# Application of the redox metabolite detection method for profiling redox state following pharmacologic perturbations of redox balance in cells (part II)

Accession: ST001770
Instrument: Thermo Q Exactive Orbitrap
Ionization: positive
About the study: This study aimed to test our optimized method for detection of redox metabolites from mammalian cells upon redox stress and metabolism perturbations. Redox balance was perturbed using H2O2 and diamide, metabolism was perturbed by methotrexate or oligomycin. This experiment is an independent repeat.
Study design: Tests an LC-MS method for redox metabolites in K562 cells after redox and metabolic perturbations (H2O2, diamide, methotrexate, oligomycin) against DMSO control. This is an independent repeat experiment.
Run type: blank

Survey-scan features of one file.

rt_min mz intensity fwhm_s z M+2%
10.22 132.065 2.7e4 9 - -
10.22 140.004 2.3e4 39 - -
10.22 398.871 2.1e4 17 - -
10.26 237.987 3.8e4 103 - -
10.26 280.162 3.4e4 61 - -
10.26 166.064 3.2e4 15 - -
10.26 157.122 3.0e4 13 - -
10.26 212.143 2.9e4 13 - -
10.26 477.151 2.4e4 9 - -
10.26 144.174 2.2e4 15 - -
10.26 107.070 2.2e4 15 - -
10.29 128.107 4.1e4 138 - -
10.29 257.151 3.7e4 37 - -
10.29 223.063 3.6e4 35 - -
10.29 100.075 3.5e4 35 - -
10.29 685.201 2.9e4 24 - -
10.29 166.975 2.8e4 20 - -
10.29 223.180 2.6e4 13 - -
10.29 73.065 2.4e4 15 - -
10.29 207.017 2.4e4 9 - -
10.33 252.930 3.5e4 9 - -
10.33 156.990 3.4e4 50 - -
10.33 135.080 3.3e4 9 - -
10.33 275.175 3.2e4 15 - -
10.33 253.964 2.7e4 20 - -
10.33 191.128 2.6e4 24 - -
10.37 445.119 4.1e4 13 - -
10.37 74.060 3.7e4 13 - -
10.37 204.087 3.2e4 9 - -
10.37 261.120 3.1e4 20 - -
10.37 206.066 3.0e4 13 - -
10.37 612.180 3.0e4 44 - -
10.37 113.060 2.8e4 39 - -
10.37 143.154 2.6e4 11 - -
10.37 388.253 2.4e4 15 - -
10.37 146.118 2.4e4 20 - -
10.40 225.196 3.3e4 17 - -
10.40 324.216 3.0e4 22 - -
10.40 214.180 2.9e4 13 - -
10.40 280.104 2.8e4 22 - -
10.40 201.972 2.2e4 13 - -
10.40 289.273 2.1e4 13 - -
10.44 358.879 4.2e4 116 - -
10.44 350.898 4.2e4 112 - -
10.44 353.120 3.8e4 33 - -
10.44 262.143 3.5e4 94 - -
10.44 147.171 3.4e4 11 - -
10.44 415.041 2.9e4 18 - -
10.44 416.372 2.2e4 13 - -
10.48 464.143 3.6e4 11 - -
10.48 364.136 3.6e4 28 - -
10.48 336.325 3.4e4 9 - -
10.48 186.149 3.3e4 37 - -
10.48 132.065 3.2e4 33 - -
10.48 224.164 3.2e4 20 - -
10.48 212.143 2.9e4 26 - -
10.48 209.164 1.9e4 9 - -
10.51 302.924 4.0e4 79 - -
10.51 101.060 3.9e4 214 - -
10.51 183.101 3.8e4 70 - -
10.51 357.282 3.5e4 9 - -
10.51 170.117 3.4e4 37 - -
10.51 122.970 3.3e4 59 - -
10.51 290.034 3.2e4 13 - -
10.51 272.258 3.0e4 35 - -
10.51 296.051 2.2e4 15 - -
10.55 140.082 3.8e4 112 - -
10.55 253.179 3.0e4 35 - -
10.55 157.097 2.3e4 13 - -
10.55 233.174 2.1e4 9 - -
10.55 465.376 2.0e4 9 - -
10.59 304.936 3.0e4 13 - -
10.62 212.164 3.9e4 175 - -
10.62 153.127 3.5e4 96 - -
10.62 253.964 3.2e4 9 - -
10.62 194.140 3.1e4 11 - -
10.62 471.104 3.1e4 18 - -
10.62 220.990 2.9e4 11 - -
10.62 112.087 2.8e4 28 - -
10.62 304.175 2.7e4 39 - -
10.62 212.938 2.6e4 44 - -
10.62 460.268 2.4e4 18 - -
10.62 144.065 2.2e4 9 - -
10.62 492.404 2.0e4 9 - -
10.66 197.153 3.8e4 70 - -
10.66 128.070 3.6e4 11 - -
10.66 222.952 3.5e4 46 - -
10.66 159.168 3.3e4 63 - -
10.66 221.986 3.1e4 24 - -
10.66 211.107 2.7e4 13 - -
10.66 388.253 2.6e4 22 - -
10.70 113.115 3.9e4 81 - -
10.70 256.175 3.7e4 15 - -
10.70 74.060 3.7e4 22 - -
10.70 174.992 3.6e4 94 - -
10.70 392.855 3.5e4 24 - -
10.70 214.180 3.4e4 9 - -
10.70 177.148 3.4e4 70 - -
10.70 560.469 3.3e4 39 - -
10.70 158.081 3.1e4 13 - -
10.70 156.138 3.0e4 37 - -
10.70 169.086 2.8e4 22 - -
10.70 178.130 2.7e4 18 - -
10.70 156.076 2.5e4 20 - -
10.70 141.138 2.1e4 13 - -
10.70 73.065 2.0e4 13 - -
10.73 225.196 4.0e4 33 - -
10.73 98.984 3.9e4 66 - -
10.73 117.091 3.7e4 77 - -
10.73 550.217 3.6e4 9 - -
10.73 226.137 3.6e4 46 - -
10.73 193.158 3.6e4 61 - -
10.73 285.180 2.8e4 11 - -
10.73 445.119 2.8e4 20 - -
10.73 183.138 2.6e4 24 - -
10.73 100.039 2.5e4 20 - -
10.73 84.081 2.4e4 9 - -
10.73 191.127 2.4e4 9 - -
10.73 199.041 1.8e4 11 - -
10.77 186.145 3.7e4 35 - -
10.77 282.278 2.3e4 22 - -
10.77 182.190 2.2e4 9 - -
10.81 253.179 3.7e4 79 - -
10.81 111.092 2.9e4 18 - -
10.81 314.146 2.8e4 15 - -
10.81 217.107 2.8e4 9 - -
10.81 180.102 2.7e4 20 - -
10.81 185.153 2.6e4 35 - -
10.81 261.120 2.5e4 18 - -
10.84 215.157 3.3e4 11 - -
10.84 283.174 2.8e4 13 - -
10.84 182.031 2.6e4 11 - -
10.84 223.096 2.1e4 9 - -
10.88 84.011 4.1e4 66 - -
10.88 250.187 4.0e4 46 - -
10.88 440.266 3.3e4 20 - -
10.88 300.644 3.2e4 9 - -
10.88 685.200 3.1e4 11 - -
10.88 290.034 3.1e4 9 - -
10.88 256.263 3.1e4 33 - -
10.88 89.060 3.0e4 50 - -
10.88 353.120 3.0e4 42 - -
10.88 252.122 2.9e4 11 - -
10.88 144.065 2.8e4 15 - -
10.88 194.140 2.8e4 11 - -
10.88 223.180 2.8e4 9 - -
10.88 336.104 2.5e4 13 - -
10.88 141.138 2.1e4 9 - -
10.88 296.925 2.0e4 13 - -
10.91 127.075 3.2e4 20 - -
10.91 195.138 3.0e4 13 - -
10.91 186.149 2.5e4 18 - -
10.91 160.181 2.5e4 13 - -
10.95 179.997 4.3e4 144 - -
10.95 212.105 4.3e4 15 - -
10.95 83.014 4.0e4 72 - -
10.95 100.076 3.4e4 81 - -
10.95 204.942 3.1e4 53 - -
10.95 237.000 2.3e4 13 - -
10.99 403.304 2.9e4 11 - -
10.99 158.081 2.5e4 13 - -
10.99 131.118 2.1e4 13 - -
11.02 326.883 3.1e4 22 - -
11.02 185.117 2.5e4 11 - -
11.02 191.128 2.4e4 15 - -
11.02 147.091 2.3e4 13 - -
11.02 115.123 2.1e4 9 - -
11.02 214.180 2.1e4 11 - -
11.06 183.101 3.3e4 20 - -
11.06 166.064 3.2e4 39 - -
11.06 286.212 2.5e4 11 - -
11.06 352.320 2.3e4 11 - -
11.06 324.216 2.2e4 11 - -
11.06 332.998 2.2e4 9 - -
11.06 421.321 2.1e4 11 - -
11.06 297.242 2.1e4 9 - -
11.06 115.094 2.0e4 9 - -
11.06 146.212 1.9e4 13 - -
11.10 250.188 2.9e4 11 - -
11.10 91.054 2.3e4 9 - -
11.10 186.185 1.9e4 15 - -
11.13 268.103 3.9e4 35 - -
11.13 253.964 3.3e4 11 - -
11.13 181.122 3.0e4 66 - -
11.17 207.159 3.6e4 24 - -
11.17 166.975 2.9e4 13 - -
11.17 121.958 2.9e4 9 - -
11.17 195.138 2.7e4 13 - -
11.17 372.100 2.5e4 20 - -
11.17 144.174 2.4e4 24 - -
11.17 232.979 2.2e4 11 - -
11.17 398.871 2.2e4 13 - -
11.17 350.325 2.2e4 13 - -
11.21 103.955 3.9e4 11 - -
11.21 102.091 3.8e4 22 - -
11.21 226.137 3.3e4 50 - -
11.21 74.060 3.1e4 20 - -
11.21 211.108 2.8e4 9 - -
11.21 336.325 2.7e4 37 - -
11.21 123.080 2.6e4 13 - -
11.21 183.138 2.6e4 9 - -
11.21 685.201 2.4e4 9 - -
11.21 121.973 2.2e4 13 - -
11.21 450.845 2.2e4 9 - -
11.21 201.159 2.1e4 11 - -
11.21 159.168 2.1e4 11 - -
11.24 302.924 3.8e4 15 - -
11.24 157.122 3.6e4 94 - -
11.24 183.028 2.9e4 18 - -
11.24 290.034 2.6e4 31 - -
11.24 228.934 2.5e4 11 - -
11.24 141.138 2.4e4 11 - -
11.24 146.118 2.1e4 9 - -
11.28 142.122 3.7e4 42 - -
11.28 223.063 3.4e4 13 - -
11.28 159.149 3.2e4 26 - -
11.28 132.065 3.2e4 20 - -
11.28 201.972 3.0e4 28 - -
11.28 127.075 2.9e4 15 - -
11.28 256.165 2.9e4 24 - -
11.28 231.982 2.2e4 11 - -
11.32 89.107 3.5e4 24 - -
11.32 233.174 2.9e4 22 - -
11.32 194.140 2.7e4 13 - -
11.32 206.066 2.6e4 18 - -
11.32 198.149 2.4e4 9 - -
11.32 193.158 2.4e4 15 - -
11.35 135.080 3.6e4 31 - -
11.35 374.856 3.4e4 70 - -
11.35 116.107 3.3e4 18 - -
11.35 148.172 3.3e4 42 - -
11.35 283.174 3.0e4 24 - -
11.35 157.097 2.8e4 20 - -
11.35 160.181 2.8e4 28 - -
11.35 112.087 2.4e4 28 - -
11.35 229.235 1.9e4 9 - -
11.39 488.357 4.4e4 118 - -
11.39 261.120 3.7e4 24 - -
11.39 185.153 3.3e4 46 - -
11.39 183.101 3.3e4 33 - -
11.39 440.266 3.2e4 24 - -
11.39 113.060 3.0e4 48 - -
11.39 139.075 2.5e4 15 - -
11.39 294.226 2.3e4 13 - -
11.39 107.085 2.3e4 9 - -
11.43 153.050 4.3e4 114 - -
11.43 257.150 4.0e4 33 - -
11.43 582.271 3.3e4 83 - -
11.43 302.924 3.1e4 28 - -
11.43 111.091 3.0e4 15 - -
11.43 198.123 2.8e4 24 - -
11.43 195.087 2.8e4 11 - -
11.43 115.123 2.7e4 9 - -
11.43 185.117 2.6e4 22 - -
11.43 131.118 2.4e4 11 - -
11.43 213.184 2.4e4 13 - -
11.43 211.107 2.4e4 11 - -
11.43 352.320 1.9e4 15 - -
11.46 212.143 3.8e4 20 - -
11.46 275.175 3.7e4 22 - -
11.46 204.087 3.5e4 59 - -
11.46 222.920 3.1e4 9 - -
11.46 83.014 2.9e4 26 - -
11.46 167.034 2.6e4 18 - -
11.46 272.258 2.6e4 20 - -
11.46 612.180 2.6e4 13 - -
11.46 168.123 2.1e4 9 - -
11.46 115.095 2.0e4 15 - -
11.50 357.282 3.5e4 28 - -
11.50 157.133 2.9e4 20 - -
11.50 109.101 2.7e4 24 - -
11.50 204.942 2.5e4 11 - -
11.50 276.179 2.4e4 22 - -
11.50 163.111 2.4e4 9 - -
11.50 227.200 2.4e4 22 - -
11.50 251.069 2.1e4 15 - -
11.50 296.051 2.0e4 15 - -
11.54 350.898 3.5e4 20 - -
11.54 256.263 3.5e4 13 - -
11.54 237.987 2.9e4 24 - -
11.54 183.138 2.9e4 15 - -
11.54 235.080 2.9e4 13 - -
11.57 122.970 2.9e4 15 - -
11.57 126.055 2.8e4 11 - -
11.57 231.982 2.7e4 9 - -
11.57 300.644 2.6e4 18 - -
11.61 170.117 4.0e4 94 - -
11.61 156.138 3.8e4 33 - -
11.61 213.159 3.4e4 81 - -
11.61 84.011 3.3e4 24 - -
11.61 144.065 2.9e4 9 - -
11.61 224.164 2.7e4 37 - -
11.61 132.065 2.5e4 18 - -
11.61 156.102 2.3e4 11 - -
11.64 201.972 4.2e4 46 - -
11.64 212.105 4.0e4 11 - -
11.64 758.218 3.1e4 31 - -
11.64 169.086 3.0e4 28 - -
11.64 194.140 2.9e4 20 - -
11.64 238.143 2.8e4 11 - -
11.64 198.905 2.6e4 20 - -
11.64 195.088 2.4e4 24 - -
11.64 227.183 2.2e4 18 - -
11.64 154.122 1.9e4 9 - -
11.68 186.149 3.8e4 70 - -
11.68 532.438 3.4e4 50 - -
11.68 123.080 3.3e4 13 - -
11.68 296.925 2.9e4 28 - -
11.68 332.005 2.6e4 15 - -
11.68 147.091 2.5e4 9 - -
11.68 156.076 2.2e4 9 - -
11.72 582.271 2.9e4 9 - -
11.72 612.181 2.9e4 13 - -
11.72 526.431 2.1e4 11 - -
11.72 283.174 2.1e4 11 - -
11.75 436.341 3.9e4 35 - -
11.75 250.188 3.4e4 9 - -
11.75 304.175 3.1e4 46 - -
11.75 194.154 2.7e4 24 - -
11.75 191.128 2.7e4 9 - -
11.75 162.099 2.3e4 9 - -
11.75 227.200 2.2e4 11 - -
11.75 167.034 2.2e4 9 - -
11.79 221.023 3.9e4 55 - -
11.79 127.075 3.1e4 26 - -
11.83 365.206 4.2e4 79 - -
11.83 268.103 3.8e4 31 - -
11.83 225.196 3.6e4 88 - -
11.83 663.452 3.4e4 22 - -
11.83 170.129 3.3e4 48 - -
11.83 162.076 3.2e4 42 - -
11.83 112.087 3.2e4 18 - -
11.83 113.115 2.9e4 13 - -
11.83 256.175 2.6e4 15 - -
11.83 183.138 2.3e4 18 - -
11.83 84.081 1.7e4 9 - -
11.86 464.143 3.6e4 83 - -
11.86 177.148 3.3e4 50 - -
11.86 135.080 3.3e4 33 - -
11.86 115.095 2.5e4 11 - -
11.86 169.086 2.3e4 11 - -
11.86 209.190 2.3e4 9 - -
11.90 128.107 3.7e4 24 - -
11.90 166.064 3.2e4 46 - -
11.90 204.226 2.8e4 26 - -
11.90 353.120 2.7e4 28 - -
11.90 164.128 2.4e4 24 - -
11.90 471.104 2.1e4 11 - -
11.90 183.028 2.0e4 18 - -
11.94 142.086 3.2e4 50 - -
11.94 280.162 3.1e4 35 - -
11.94 685.201 2.8e4 18 - -
11.94 233.174 2.7e4 33 - -
11.97 106.086 3.4e4 64 - -
11.97 139.075 3.1e4 26 - -
11.97 83.014 2.7e4 20 - -
11.97 224.164 2.7e4 9 - -
11.97 226.137 2.6e4 11 - -
11.97 206.066 2.6e4 24 - -
11.97 229.198 2.1e4 13 - -
11.97 111.117 2.0e4 15 - -
12.01 261.242 4.3e4 160 - -
12.01 74.060 4.0e4 64 - -
12.01 236.112 3.4e4 88 - -
12.01 211.107 2.6e4 22 - -
12.05 358.233 4.0e4 149 - -
12.05 336.325 3.9e4 37 - -
12.05 198.896 3.8e4 31 - -
12.05 444.331 3.3e4 13 - -
12.05 262.903 2.7e4 15 - -
12.05 403.304 2.4e4 20 - -
12.08 158.081 3.1e4 37 - -
12.08 257.920 2.2e4 13 - -
12.08 168.138 2.0e4 13 - -
12.08 492.404 2.0e4 9 - -
12.08 300.644 2.0e4 9 - -
12.08 202.122 1.8e4 11 - -
12.12 181.122 4.2e4 22 - -
12.12 218.974 3.7e4 24 - -
12.12 210.196 3.7e4 44 - -
12.12 213.159 3.7e4 15 - -
12.12 238.888 3.4e4 39 - -
12.12 253.179 3.4e4 13 - -
12.12 239.922 3.4e4 28 - -
12.12 89.060 3.3e4 22 - -
12.12 222.920 3.2e4 24 - -
12.12 193.158 3.2e4 77 - -
12.12 132.065 3.2e4 22 - -
12.12 256.175 3.1e4 18 - -
12.12 185.117 2.9e4 37 - -
12.12 198.149 2.8e4 9 - -
12.12 204.087 2.7e4 13 - -
12.12 144.174 2.4e4 15 - -
12.12 115.123 2.3e4 18 - -
12.16 277.179 4.3e4 136 - -
12.16 247.165 3.5e4 20 - -
12.16 156.138 3.4e4 9 - -
12.16 275.175 3.3e4 46 - -
12.16 182.190 3.0e4 11 - -
12.16 215.094 2.5e4 11 - -
